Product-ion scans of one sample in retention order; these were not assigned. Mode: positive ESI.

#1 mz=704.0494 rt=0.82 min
strong (>30%): 644.010
medium (5-30%): 645.017 671.728 626.059 80.950 90.974 203.053 210.048 487.967
weak (<5%): 541.987 476.032 252.829 404.983 549.301 598.940 561.923 643.180 643.932

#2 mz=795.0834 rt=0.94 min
strong (>30%): 644.011
medium (5-30%): 174.052 645.004 576.901 765.822 705.978 622.012 173.060 729.950 736.721 372.963 375.106 650.870 750.029 763.926 210.048 311.948 471.963

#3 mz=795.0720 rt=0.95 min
strong (>30%): 644.009
medium (5-30%): 174.056 645.032 284.919 387.901 598.916 274.879 618.430 523.028 387.985 478.895 583.113 601.125 671.055 651.881 665.659
weak (<5%): 513.102 699.929

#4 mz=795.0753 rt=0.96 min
strong (>30%): 644.010
medium (5-30%): 174.054 645.004 395.467 652.445 679.004
weak (<5%): 442.946 588.384 758.849 310.045 720.828 124.036 171.065 609.478 644.880 479.764 646.010 622.006

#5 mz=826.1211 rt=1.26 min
strong (>30%): 622.032 644.011 188.071 205.095
medium (5-30%): 623.048 205.032 345.016 171.061 438.458 717.466 206.095 658.973 681.261 211.131 621.855 645.020 719.001 621.945

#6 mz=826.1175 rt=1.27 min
strong (>30%): 622.033
medium (5-30%): 205.097 188.069 623.036 644.015 203.050 349.956
weak (<5%): 207.114 540.007 227.081 736.303 206.096 619.818 144.078 457.987 621.940 402.991 622.179

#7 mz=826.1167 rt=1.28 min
strong (>30%): 622.028 205.098
medium (5-30%): 623.036 188.071 644.015 645.031
weak (<5%): 189.076 206.095 203.055 146.055 621.961 644.993 559.009 620.896 695.025 147.070 509.036 204.914

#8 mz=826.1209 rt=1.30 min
strong (>30%): 622.030 205.098
medium (5-30%): 188.072 623.029 203.054
weak (<5%): 644.007 189.079 206.100 540.014 509.665

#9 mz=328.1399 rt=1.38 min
strong (>30%): 166.087
medium (5-30%): 120.078 292.122 85.028 208.094 310.341 265.127 91.057 196.006 319.085 231.910 310.128 162.093 208.963 186.078 328.142 181.021 204.096

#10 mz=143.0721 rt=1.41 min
strong (>30%): 143.072 83.020 84.959
medium (5-30%): 92.921

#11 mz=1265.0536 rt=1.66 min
strong (>30%): 644.015
medium (5-30%): 645.030 936.971 934.939 1024.464 1043.268 826.780 1153.245 1198.874 1110.798 1087.884 502.794
weak (<5%): 644.982 828.791

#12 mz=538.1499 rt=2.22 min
strong (>30%): 198.060 168.104
medium (5-30%): 538.158 341.101 475.767 309.083 150.090 195.021 499.071 165.064 181.009 301.977 86.060 226.035 335.041 367.201 388.929 325.101

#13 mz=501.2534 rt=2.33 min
strong (>30%): 261.092 485.251 175.123 233.097 104.051 232.987 501.253 188.067 485.918
medium (5-30%): 227.999 288.090 330.159 403.214 479.260 145.059 326.150 407.229 473.004

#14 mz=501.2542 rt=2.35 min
strong (>30%): 501.259 104.050 232.988 233.095
medium (5-30%): 407.233 261.090 494.950 308.685 413.186 175.110 233.032 347.239 154.034 499.008 188.099 296.067 396.919 186.092

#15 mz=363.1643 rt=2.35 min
strong (>30%): 363.163
medium (5-30%): 274.063 208.980 305.150 149.013 306.157 194.989 358.934
weak (<5%): 128.070 262.977 204.012 283.008 335.024 198.877

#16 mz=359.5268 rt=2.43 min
strong (>30%): 120.080 210.126
medium (5-30%): 322.187 86.059 175.120 329.670 217.136 254.162 272.157 121.083 255.159 157.108 323.193 330.170 195.115 305.173 141.113 306.674

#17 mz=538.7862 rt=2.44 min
strong (>30%): 538.788
medium (5-30%): 535.957 529.781 530.276
weak (<5%): 175.117 536.962 305.153 510.767 194.127 170.101 412.711 459.987 522.510 235.156 106.041 272.172 86.091 327.350

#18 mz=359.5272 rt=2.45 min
strong (>30%): 120.079 254.162
medium (5-30%): 322.182 237.133 201.120 290.153 121.083 354.187 175.121 210.121 185.090 245.130 190.096 329.671 195.114 86.057 157.104 210.171

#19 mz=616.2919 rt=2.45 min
strong (>30%): 610.294 616.298 274.105 540.013 159.079 145.063 475.999 608.327 187.068 477.988 456.005 293.016
medium (5-30%): 246.106 285.118 312.170 524.964 478.252 351.963

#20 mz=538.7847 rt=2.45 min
strong (>30%): 538.788 271.029
medium (5-30%): 174.112 156.011 147.113 195.033 315.091 461.190 199.107 242.103 345.005 530.276 536.298 426.970 203.086 462.197 120.081 176.130

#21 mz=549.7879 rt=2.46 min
strong (>30%): 549.789
medium (5-30%): 110.071 324.148 296.151 159.092
weak (<5%): 175.119 297.156 306.121 325.153 488.321 173.129 169.079 435.182 288.129 472.743 165.078 289.198 471.291

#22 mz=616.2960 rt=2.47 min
strong (>30%): 616.294 274.102 610.632 141.068 227.930 610.953 558.017 187.068 290.925 271.029 477.989 608.316 554.960 476.005 314.997 599.322 442.159 478.257

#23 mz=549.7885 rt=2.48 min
strong (>30%): 549.788
medium (5-30%): 110.069 324.142 296.150 175.122
weak (<5%): 325.146 159.092 169.077 138.067 401.286 297.158 86.095 288.109 158.089 216.103 228.168 370.131 170.059

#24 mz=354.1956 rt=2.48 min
strong (>30%): 120.080
medium (5-30%): 322.187 210.125 175.119 254.160 121.082 305.161 217.131 158.094 195.112 237.136 255.164 264.165 321.672 235.104 140.081 245.126 348.193

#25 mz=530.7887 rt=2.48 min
strong (>30%): 530.789
medium (5-30%): 522.756 185.128 157.134 175.117 522.275 157.110
weak (<5%): 439.684 217.085 452.734 404.211 453.239 349.187 237.133 158.096 86.096 245.084 189.087

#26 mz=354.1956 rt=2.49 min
strong (>30%): 120.080 210.124 348.190 175.118 254.162
medium (5-30%): 305.163 195.113 299.171 176.116 121.083 209.140 322.184 298.677 158.092 185.101 224.143 245.132 157.108

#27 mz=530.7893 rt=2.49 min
strong (>30%): 530.788
medium (5-30%): 157.132 439.695 523.256 522.751 185.130 157.106 357.171 158.142 401.207
weak (<5%): 440.199 175.119 389.184 370.194 438.245 194.130 496.734 506.276

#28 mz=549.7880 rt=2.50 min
strong (>30%): 549.795
medium (5-30%): 296.149 110.070 324.146 461.526 548.282
weak (<5%): 546.948 244.090 176.122 251.120 260.145 489.495 225.101 246.106 156.012 195.084 276.108 337.112

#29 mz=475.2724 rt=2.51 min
strong (>30%): 413.899 414.233 357.723
medium (5-30%): 157.133 185.129 86.095 183.149 358.225 414.904 437.912
weak (<5%): 415.238 358.725 459.269 211.143 186.131 158.139 175.122

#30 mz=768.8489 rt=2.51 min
strong (>30%): 768.848 645.328
medium (5-30%): 445.253 574.291 758.413 187.072 274.104 759.416 646.332 675.821 759.842 460.171 632.218 575.300 760.348
weak (<5%): 145.058 446.150 159.074

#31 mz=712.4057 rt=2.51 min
strong (>30%): 712.402
medium (5-30%): 607.998 620.341 654.069 228.134 294.115 607.650 317.214 651.351 581.313
weak (<5%): 357.747 470.505 274.085 655.377 173.126 425.754 169.105 590.651

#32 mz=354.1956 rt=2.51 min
strong (>30%): 120.081 254.163 348.192 322.190 175.118
medium (5-30%): 217.132 114.086 210.121 241.140 162.115 352.430 213.140 220.114 258.158 119.077 158.084 116.070 332.173

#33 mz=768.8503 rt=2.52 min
strong (>30%): 768.850
medium (5-30%): 645.332 445.252 187.072 574.297 758.419
weak (<5%): 274.106 759.414 760.339 632.211 313.114 646.334 759.844 175.122 675.820 460.167 647.342 331.123

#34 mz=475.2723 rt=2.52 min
strong (>30%): 413.900 414.235 357.724 86.095 183.149
medium (5-30%): 185.129 358.227 157.132 414.904 155.080 459.273 211.142 175.119 158.135
weak (<5%): 358.726 415.240 289.779 173.092

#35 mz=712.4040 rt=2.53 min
strong (>30%): 712.399
medium (5-30%): 607.990 509.259 274.097 455.758 292.096 710.358 173.125 649.368 519.786 416.733 607.673 665.567 296.173 375.239 542.299 705.348 426.038

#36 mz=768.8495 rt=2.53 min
strong (>30%): 768.847
medium (5-30%): 645.330 445.251 758.417 187.072 574.292 646.329 175.118 313.115 331.123
weak (<5%): 274.103 285.116 759.420 460.173 320.125 632.216 442.153 632.305

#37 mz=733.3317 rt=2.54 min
strong (>30%): 733.338 645.332 445.253
medium (5-30%): 574.290 187.073 389.131 175.070 359.122 197.045 203.065 311.098 231.103 361.134 154.941 608.840 731.366 697.692 274.097

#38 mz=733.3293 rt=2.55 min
strong (>30%): 733.327
medium (5-30%): 645.329 244.096 445.256 724.319 574.301 182.083 389.133 274.100 646.334 633.285 120.085 440.185 243.142 187.072 711.547 361.135 687.457

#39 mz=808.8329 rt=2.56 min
strong (>30%): 808.836
medium (5-30%): 445.254 645.331 646.336 574.298 758.400 446.250 760.842 313.111 759.419 175.121 760.345 204.098 643.999 211.094 760.413
weak (<5%): 442.163 601.229

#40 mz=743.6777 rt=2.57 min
strong (>30%): 743.680
medium (5-30%): 680.346 738.333 240.134 87.056 382.173 578.299 578.802 651.842 498.201 682.515 230.080 579.804 681.361 120.074 268.133 708.187 643.284

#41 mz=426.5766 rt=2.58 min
strong (>30%): 120.079 257.139 110.070 285.136 424.278
medium (5-30%): 393.895 212.116 414.193 244.139 226.150 326.682 129.101 227.116 350.217 415.189 295.144 236.865 371.025

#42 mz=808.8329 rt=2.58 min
strong (>30%): 808.832 256.096 645.331
medium (5-30%): 758.411 759.844 313.110 716.331 760.829 624.985 719.369 183.122 666.809 442.161 710.326 637.819 662.711 120.079 524.154

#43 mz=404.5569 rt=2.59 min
strong (>30%): 401.290 288.206 86.094 251.150 271.179 175.119 166.061 173.131 402.288 339.673 201.124 223.157 313.162
medium (5-30%): 130.065 398.890 159.091 170.060 327.153

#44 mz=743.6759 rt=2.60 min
strong (>30%): 743.680 740.551 740.372
medium (5-30%): 741.205 740.879 129.100 740.200 504.761 705.019 202.079 268.134 382.163 578.322 740.704 213.058 591.995 675.199 469.193

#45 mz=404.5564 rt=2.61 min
strong (>30%): 288.205 251.151 401.290 86.094 175.119 173.130 130.064 234.123 166.062
medium (5-30%): 398.887 271.177 353.670 131.082 110.068 223.159 339.673 201.121 324.150

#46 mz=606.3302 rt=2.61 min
strong (>30%): 606.328 251.152
medium (5-30%): 175.117 166.061 234.125 549.786 550.286 324.150 178.136 110.073 167.065 597.323 173.127 437.240 168.074 216.097 491.118 200.145

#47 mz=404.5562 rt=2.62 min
strong (>30%): 288.204 401.287 175.117 251.148 86.095
medium (5-30%): 348.682 173.129 234.124 166.064 130.062 271.174 327.148 110.069 245.166 201.141 398.895 271.148 158.093

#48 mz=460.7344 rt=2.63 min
strong (>30%): 263.141
medium (5-30%): 264.143 460.735 369.704 355.700 387.013 369.193 350.171 378.198 337.183 379.192 377.177 265.147 320.670 195.111 356.203 146.057 254.157

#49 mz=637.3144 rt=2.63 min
strong (>30%): 157.133 185.131 634.906 635.180 437.222 634.758 632.810
medium (5-30%): 86.094 606.292 333.165 226.120 635.045 225.094 633.563 618.660 569.312 419.234 634.713

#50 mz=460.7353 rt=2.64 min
strong (>30%): 263.139 264.145 460.737
medium (5-30%): 451.728 350.170 369.186 237.139 320.673 355.195 186.094 185.094 378.195 267.116
weak (<5%): 171.075 318.128 140.076 440.905 202.056

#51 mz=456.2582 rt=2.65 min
strong (>30%): 408.241
medium (5-30%): 408.909 145.060 239.091 141.101 117.065 169.095 186.128 396.217 157.136 422.253 364.713 185.127 228.138 99.053 263.146 240.093 268.131

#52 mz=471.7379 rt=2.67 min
strong (>30%): 86.094 132.100
medium (5-30%): 296.152 324.141 245.182 453.185 133.106 397.691 87.098 159.089 201.124 341.161 397.200 263.131 349.157 325.145
weak (<5%): 397.185 297.178

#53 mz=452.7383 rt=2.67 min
strong (>30%): 263.140
medium (5-30%): 408.237 452.742 264.145 239.091 370.201 350.167 120.082 371.173 150.055 274.153
weak (<5%): 226.116 370.693 185.089 157.131 165.022 371.217 429.735

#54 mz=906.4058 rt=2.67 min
strong (>30%): 904.462 375.168 906.400
medium (5-30%): 532.241 376.174 226.116 358.146 533.244 888.392 456.253 457.246 362.156 268.136 618.086 890.376 823.216 736.217 784.961

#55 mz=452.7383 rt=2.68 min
strong (>30%): 263.139
medium (5-30%): 370.200 452.735 264.139 443.730 350.171 361.194 408.244 120.079 312.666 321.670
weak (<5%): 254.155 375.171 265.144 351.174 299.165 185.095 409.231

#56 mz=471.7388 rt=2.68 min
strong (>30%): 86.095 132.103 324.149
medium (5-30%): 201.123 245.185 110.073 297.159 299.104 436.184 159.088 296.153 412.981 306.121 133.105 384.674 364.042 165.078 403.230

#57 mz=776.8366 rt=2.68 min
strong (>30%): 333.186 480.257 776.841 740.285 497.202 768.329 175.120 768.826 685.343 334.189 627.318 481.260
medium (5-30%): 240.131 760.824 684.346 246.154 382.178 327.094

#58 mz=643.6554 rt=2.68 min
strong (>30%): 272.166 173.128 201.127 322.190 174.131 640.316 175.123 580.276 324.158 365.195 602.074 401.207 147.078 497.995 273.171 277.007 451.223 291.120

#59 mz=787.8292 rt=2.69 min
strong (>30%): 787.823
medium (5-30%): 686.356 725.115 762.308 704.040 519.174 539.733 239.140 333.181 465.227 718.846 231.144 777.340 785.911 387.105 494.427 670.204 324.049

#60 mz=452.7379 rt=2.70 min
strong (>30%): 263.138 264.141
medium (5-30%): 408.240 452.741 237.139 321.671 350.169 252.137 125.074 317.064 326.279 313.167 370.192 314.091 173.074 443.712 444.747 322.169

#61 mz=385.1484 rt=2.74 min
strong (>30%): 209.113
medium (5-30%): 324.996 251.005 263.120 360.872 209.065 262.937 366.982 218.006 239.090 360.251 383.168 332.073 199.011 279.055 282.177 327.046 222.960

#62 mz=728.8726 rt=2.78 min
strong (>30%): 728.873
medium (5-30%): 273.119 561.956 629.004 720.361 524.582 678.581 616.156 562.842 590.900 330.184 546.794 665.890 721.064 516.777 537.222 562.292 427.276

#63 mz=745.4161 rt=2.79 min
strong (>30%): 745.420
medium (5-30%): 262.107 216.101 650.363 731.140 742.239 197.049 596.960 490.215 633.082 609.667 505.023 86.096 168.003 539.199 546.957 651.777 736.274

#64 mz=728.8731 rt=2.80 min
strong (>30%): 728.876
medium (5-30%): 175.119 717.977 155.044 552.994 126.054 204.113 724.851 725.750 562.299 724.142 463.214 561.978 185.092 423.206 528.309 709.854 716.745

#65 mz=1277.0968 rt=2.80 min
strong (>30%): 1277.099 457.269 1169.516 215.140
medium (5-30%): 1048.460 1171.552 1048.937 1105.486 1048.981 429.280 1078.486 344.183 1114.721 175.117 187.138 912.451 431.129 1047.958

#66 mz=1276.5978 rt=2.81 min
strong (>30%): 1276.591
medium (5-30%): 1049.460 1169.542 1048.956 471.192 786.395 1048.461 1047.384 1170.512 1120.040 1048.043 328.164 344.183 897.029 1172.535 689.949 1021.701 1047.959

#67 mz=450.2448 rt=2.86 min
strong (>30%): 450.247
medium (5-30%): 144.077 245.018 314.267 264.146 416.733 196.049 306.993 301.019 203.073 252.084 276.973 319.930 276.164 256.214 426.201 170.082 223.107

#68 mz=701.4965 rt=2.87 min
strong (>30%): 701.491 644.010
medium (5-30%): 643.951 588.073 359.737 653.104 699.443 567.170 411.736 373.015
weak (<5%): 487.947 458.853 650.492 293.167 606.311 661.632 699.597 302.930

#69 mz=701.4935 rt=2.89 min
strong (>30%): 701.493 644.016
medium (5-30%): 372.998 645.248 272.185 326.942
weak (<5%): 686.020 231.983 479.972 492.192 535.090 283.117 431.175 267.144 410.690 566.221 159.079 361.125

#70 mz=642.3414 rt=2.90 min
strong (>30%): 227.177 412.286 633.861 469.103 612.651 294.207 466.326 313.066 430.133 260.003 576.977 625.204 330.031 626.274 133.100 175.035 181.092 470.111

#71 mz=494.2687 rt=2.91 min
strong (>30%): 494.269
medium (5-30%): 318.175 179.888 359.113 186.971 491.255 320.825 396.986 492.213 177.053 441.208 319.174 435.161 201.062 300.157 393.761 333.250 371.148

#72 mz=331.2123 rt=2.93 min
strong (>30%): 331.210
weak (<5%): 182.064 260.099 149.070 301.118 315.129 162.092 188.112 261.003 136.076 287.137 237.014 255.086 273.111 245.119 286.101 329.105 329.252

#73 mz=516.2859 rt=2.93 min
strong (>30%): 516.281
medium (5-30%): 513.277 514.776 370.079 157.101 345.041 478.684 299.139 136.071 513.197 352.106 468.753 223.095 449.180 449.243 313.103 341.183 177.130

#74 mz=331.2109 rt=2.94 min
strong (>30%): 331.210
weak (<5%): 329.191 150.091 282.114 312.224 329.118 256.019 209.113 167.111 281.118 305.969 199.130 135.061 291.113 179.106 146.055 161.130 237.092

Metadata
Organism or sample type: Homo sapiens
Instrument: maXis
Preparation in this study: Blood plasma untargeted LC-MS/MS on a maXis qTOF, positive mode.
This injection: treatment: probe drugs (omeprazole, dextromethorphan, caffeine, midazolam); clinical group: after antibiotics; material: blood plasma; time: 300 min after dosing; method: LC-MS/MS positive mode maXis
Title: INN - Drug Metabolism Blood
